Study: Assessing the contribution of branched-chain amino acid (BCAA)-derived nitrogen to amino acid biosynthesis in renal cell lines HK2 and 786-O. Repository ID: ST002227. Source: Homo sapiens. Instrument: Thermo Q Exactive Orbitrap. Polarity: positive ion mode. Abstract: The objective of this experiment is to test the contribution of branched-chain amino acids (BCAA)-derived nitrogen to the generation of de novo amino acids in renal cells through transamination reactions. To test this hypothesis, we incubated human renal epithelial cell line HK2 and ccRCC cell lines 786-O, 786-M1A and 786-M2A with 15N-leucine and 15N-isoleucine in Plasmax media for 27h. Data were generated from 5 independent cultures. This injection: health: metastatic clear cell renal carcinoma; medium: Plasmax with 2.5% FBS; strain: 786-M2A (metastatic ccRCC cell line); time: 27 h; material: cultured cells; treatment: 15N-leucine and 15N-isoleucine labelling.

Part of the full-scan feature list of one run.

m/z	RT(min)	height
104.059	10.41	1.2e5
315.157	10.43	9.7e5
220.081	10.43	7.2e5
261.120	10.43	5.8e5
270.147	10.43	4.3e5
353.051	10.43	2.0e5
400.243	10.43	2.0e5
681.118	10.43	1.9e5
369.004	10.43	1.9e5
380.336	10.43	1.7e5
423.182	10.43	1.4e5
170.096	10.43	1.3e5
342.201	10.45	2.9e5
358.163	10.45	2.2e5
248.034	10.45	1.9e5
85.040	10.45	1.9e5
298.096	10.45	1.8e5
212.179	10.45	1.5e5
142.086	10.45	1.5e5
101.059	10.47	1.1e6
76.039	10.47	1.1e6
331.077	10.47	9.9e5
348.069	10.47	8.1e5
100.075	10.47	7.0e5
194.117	10.47	5.2e5
329.173	10.47	3.4e5
212.081	10.47	2.7e5
142.032	10.47	2.4e5
256.165	10.47	2.3e5
349.066	10.47	2.2e5
176.091	10.47	1.9e5
261.144	10.47	1.6e5
212.114	10.47	1.1e5
142.159	10.49	4.5e5
76.019	10.49	4.5e5
366.143	10.49	4.2e5
306.074	10.49	4.1e5
193.143	10.49	3.9e5
306.180	10.49	2.7e5
304.161	10.49	2.3e5
289.255	10.49	2.2e5
184.073	10.49	2.2e5
290.080	10.49	2.2e5
212.052	10.49	1.7e5
233.058	10.51	1.1e6
131.034	10.51	1.1e6
332.067	10.51	8.3e5
77.021	10.51	6.2e5
234.055	10.51	4.7e5
501.167	10.51	4.3e5
100.021	10.51	2.7e5
177.032	10.51	2.5e5
191.067	10.51	2.5e5
212.059	10.51	1.8e5
637.155	10.53	1.1e6
616.171	10.53	1.0e6
162.021	10.53	7.7e5
190.070	10.53	6.4e5
245.058	10.53	6.2e5
76.020	10.53	6.2e5
130.043	10.53	5.9e5
659.136	10.53	4.0e5
107.070	10.53	3.0e5
148.009	10.55	1.0e6
148.082	10.55	9.2e5
638.153	10.55	7.6e5
212.105	10.55	7.2e5
291.064	10.55	4.5e5
308.061	10.55	4.0e5
308.155	10.55	4.0e5
308.237	10.55	3.6e5
354.284	10.55	3.3e5
309.031	10.55	1.6e5
77.271	10.55	1.3e5
149.050	10.57	8.4e5
352.054	10.57	8.0e5
172.060	10.57	7.2e5
189.086	10.57	6.8e5
149.038	10.57	5.7e5
347.042	10.57	3.8e5
389.176	10.57	1.7e5
130.044	10.59	8.8e5
192.024	10.59	8.1e5
196.080	10.59	5.7e5
130.033	10.59	5.4e5
130.064	10.59	4.8e5
230.186	10.59	4.3e5
252.107	10.59	3.8e5
130.091	10.59	3.1e5
476.057	10.59	1.6e5
158.154	10.61	6.3e5
85.028	10.61	5.0e5
193.143	10.61	4.7e5
226.037	10.61	1.5e5
91.988	10.61	1.5e5
474.060	10.61	1.2e5
80.049	10.64	3.3e5
439.141	10.64	3.3e5
149.051	10.66	1.1e6
88.075	10.66	7.8e5
227.033	10.66	4.5e5
222.169	10.66	3.2e5
148.070	10.68	1.0e6
148.047	10.68	6.7e5
148.085	10.68	3.5e5
545.127	10.68	3.0e5
151.064	10.68	2.3e5
107.060	10.68	1.0e5
148.108	10.70	1.1e6
148.044	10.70	1.1e6
428.035	10.70	5.4e5
149.077	10.70	4.5e5
360.144	10.70	4.0e5
212.079	10.70	2.9e5
130.089	10.70	2.6e5
82.065	10.70	2.5e5
171.039	10.70	2.4e5
195.087	10.72	9.1e5
212.104	10.72	7.2e5
170.042	10.72	6.6e5
386.191	10.72	4.5e5
524.056	10.72	3.0e5
148.089	10.72	2.7e5
76.020	10.72	1.5e5
686.096	10.74	1.1e6
212.084	10.74	7.7e5
244.165	10.74	6.3e5
212.063	10.74	3.7e5
137.058	10.74	2.3e5
268.060	10.74	2.2e5
273.167	10.74	2.2e5
235.912	10.76	7.0e5
320.036	10.76	4.3e5
384.548	10.76	3.3e5
254.018	10.76	3.2e5
523.146	10.76	1.8e5
136.062	10.78	1.2e6
112.050	10.78	5.2e5
124.058	10.78	4.4e5
431.118	10.78	3.2e5
195.002	10.78	3.1e5
242.059	10.78	2.3e5
453.100	10.78	2.2e5
173.020	10.78	2.2e5
212.119	10.78	1.5e5
142.086	10.78	1.4e5
272.171	10.80	7.9e5
116.070	10.80	7.2e5
191.110	10.80	4.1e5
334.064	10.80	2.5e5
423.182	10.80	2.2e5
495.100	10.80	2.0e5
409.139	10.80	1.8e5
424.362	10.80	1.6e5
385.316	10.80	8.8e4
315.157	10.83	9.0e5
88.075	10.83	7.0e5
130.159	10.83	5.5e5
280.091	10.83	4.7e5
344.065	10.83	4.6e5
260.026	10.83	3.8e5
169.058	10.83	2.4e5
249.095	10.83	2.2e5
526.430	10.83	1.8e5
277.094	10.83	1.7e5
239.148	10.83	1.6e5
189.123	10.83	1.5e5
468.388	10.83	1.5e5
354.284	10.83	1.5e5
236.081	10.83	1.4e5
214.098	10.85	8.0e5
171.149	10.85	6.3e5
213.094	10.85	5.3e5
400.243	10.85	2.2e5
252.048	10.85	2.1e5
120.065	10.85	2.1e5
79.021	10.85	1.9e5
322.153	10.85	1.8e5
249.107	10.85	1.6e5
100.039	10.85	1.6e5
374.036	10.85	1.4e5
310.234	10.85	1.3e5
111.074	10.85	1.2e5
194.117	10.87	4.8e5
270.147	10.87	3.7e5
90.091	10.87	3.2e5
367.120	10.87	2.1e5
212.010	10.87	2.0e5
139.050	10.87	1.5e5
380.336	10.87	1.4e5
203.223	10.87	1.1e5
193.094	10.87	1.0e5
205.118	10.87	8.5e4
113.071	10.89	1.1e6
333.176	10.89	3.9e5
537.165	10.89	1.7e5
164.091	10.89	1.7e5
212.073	10.89	1.4e5
212.115	10.89	1.2e5
538.162	10.89	1.2e5
246.133	10.89	1.1e5
155.117	10.89	1.1e5
117.066	10.89	1.0e5
98.060	10.89	1.0e5
162.112	10.91	2.8e5
176.094	10.91	2.8e5
342.201	10.91	1.8e5
220.094	10.91	1.7e5
237.195	10.91	1.6e5
430.070	10.91	1.6e5
512.414	10.91	1.3e5
242.076	10.93	3.0e5
129.066	10.93	1.9e5
610.182	10.93	1.7e5
245.149	10.93	1.7e5
170.096	10.93	1.6e5
223.096	10.93	1.6e5
306.129	10.93	1.5e5
306.253	10.93	1.4e5
236.163	10.93	1.4e5
198.112	10.93	1.4e5
401.194	10.93	1.2e5
336.310	10.93	1.1e5
162.076	10.95	1.1e6
178.008	10.95	8.8e5
88.075	10.95	8.8e5
177.100	10.95	8.4e5
219.097	10.95	7.3e5
116.034	10.95	5.8e5
115.086	10.95	5.0e5
133.097	10.95	4.7e5
89.036	10.95	3.7e5
160.073	10.95	3.1e5
195.122	10.95	3.1e5
144.065	10.95	2.8e5
157.060	10.95	2.6e5
179.005	10.95	2.3e5
175.071	10.95	2.0e5
117.031	10.95	1.8e5
127.086	10.95	1.8e5
355.009	10.95	1.6e5
110.071	10.97	1.1e6
200.102	10.97	1.0e6
387.190	10.97	9.7e5
114.055	10.97	4.7e5
246.155	10.97	3.7e5
130.097	10.97	3.0e5
141.065	10.97	2.6e5
373.179	10.97	2.4e5
158.092	10.97	2.1e5
254.044	10.97	1.6e5
97.039	10.97	1.5e5
334.024	10.97	1.3e5
156.026	10.97	1.2e5
111.044	10.97	1.1e5
391.192	10.99	2.7e5
351.198	10.99	2.4e5
176.092	10.99	2.3e5
158.096	10.99	1.5e5
145.097	10.99	1.4e5
360.149	10.99	1.4e5
111.055	10.99	1.3e5
218.110	10.99	9.6e4
246.110	11.01	4.5e5
333.027	11.01	2.2e5
246.079	11.01	2.1e5
176.129	11.01	1.7e5
212.108	11.01	1.6e5
109.064	11.01	9.3e4
225.123	11.01	8.9e4
329.192	11.01	8.7e4
276.165	11.01	8.6e4
199.082	11.04	1.5e5
220.066	11.04	1.3e5
286.115	11.04	1.2e5
215.061	11.04	1.2e5
146.027	11.04	1.2e5
162.112	11.06	3.5e5
148.079	11.06	1.7e5
243.279	11.06	9.6e4
409.171	11.08	9.1e5
285.118	11.08	3.4e5
369.025	11.08	1.1e5
391.161	11.08	8.9e4
199.990	11.10	1.7e5
412.112	11.10	1.5e5
169.058	11.10	1.4e5
103.086	11.10	1.2e5
198.112	11.10	1.0e5
239.982	11.10	9.5e4
241.154	11.12	9.7e5
192.032	11.12	3.5e5
148.096	11.12	1.7e5
235.153	11.12	1.4e5
363.186	11.12	1.2e5
214.006	11.12	1.2e5
170.128	11.12	1.1e5
261.159	11.12	1.0e5
540.446	11.12	9.2e4
98.984	11.14	7.6e5
184.047	11.14	3.5e5
240.170	11.14	1.5e5
345.105	11.14	1.4e5
109.101	11.14	1.4e5
410.175	11.14	1.3e5
199.144	11.14	1.3e5
184.064	11.16	8.4e5
184.060	11.16	3.0e5
577.195	11.16	1.4e5
304.211	11.16	9.5e4
102.074	11.16	8.6e4
86.096	11.18	1.6e5
155.106	11.18	1.2e5
115.075	11.18	1.1e5
218.149	11.18	9.8e4
245.185	11.18	9.3e4
365.104	11.20	8.1e5
108.080	11.20	1.7e5
271.103	11.20	1.4e5
220.169	11.20	1.4e5
339.620	11.20	1.4e5
160.096	11.20	1.2e5
172.133	11.20	1.0e5
178.024	11.20	9.8e4
156.042	11.23	1.1e6
576.192	11.23	4.9e5
184.084	11.23	4.7e5
125.000	11.23	4.1e5
332.185	11.23	3.5e5
395.160	11.23	3.3e5
184.140	11.23	3.2e5
184.044	11.23	2.7e5
232.040	11.23	2.7e5
184.090	11.23	2.4e5
184.007	11.23	2.0e5
174.112	11.23	1.1e5
302.146	11.23	1.0e5
140.021	11.23	1.0e5
191.127	11.23	9.8e4
186.112	11.23	8.5e4
98.984	11.25	9.4e5
228.037	11.25	2.3e5
237.911	11.25	1.6e5
417.142	11.27	6.0e5
313.175	11.27	2.1e5
263.049	11.27	2.1e5
122.096	11.27	2.0e5
340.027	11.27	1.9e5
200.200	11.27	9.0e4
234.019	11.27	8.5e4
185.070	11.29	5.4e5
336.139	11.29	2.1e5
222.029	11.29	1.9e5
568.183	11.29	1.8e5
212.081	11.29	1.8e5
234.088	11.29	1.3e5
232.094	11.29	1.1e5
256.058	11.29	1.1e5
100.101	11.29	9.7e4
166.026	11.29	9.1e4
284.032	11.31	4.9e5
367.138	11.31	1.5e5
242.157	11.31	1.4e5
570.456	11.31	1.3e5
447.159	11.31	1.2e5
179.127	11.31	1.0e5
389.110	11.31	9.8e4
250.987	11.31	8.9e4
231.097	11.33	6.3e5
184.099	11.33	5.6e5
207.058	11.33	3.2e5
212.128	11.33	1.9e5
358.121	11.33	1.6e5
184.040	11.33	1.6e5
100.115	11.33	1.5e5
128.107	11.33	1.3e5
134.081	11.33	1.3e5
268.029	11.33	1.3e5
184.107	11.33	1.2e5
318.176	11.33	1.2e5
334.001	11.33	1.2e5
268.892	11.33	1.1e5
100.122	11.33	1.1e5
162.928	11.33	9.0e4
184.080	11.35	8.7e5
184.092	11.35	2.5e5
526.430	11.35	1.7e5
276.166	11.35	1.5e5
92.070	11.35	1.1e5
311.199	11.35	1.1e5
166.975	11.35	8.8e4
150.026	11.35	8.5e4
187.143	11.35	8.5e4
98.984	11.37	1.0e6
88.075	11.37	8.1e5
184.057	11.37	2.1e5
350.325	11.37	1.4e5
97.039	11.37	1.3e5
205.081	11.37	1.2e5
237.169	11.37	1.2e5
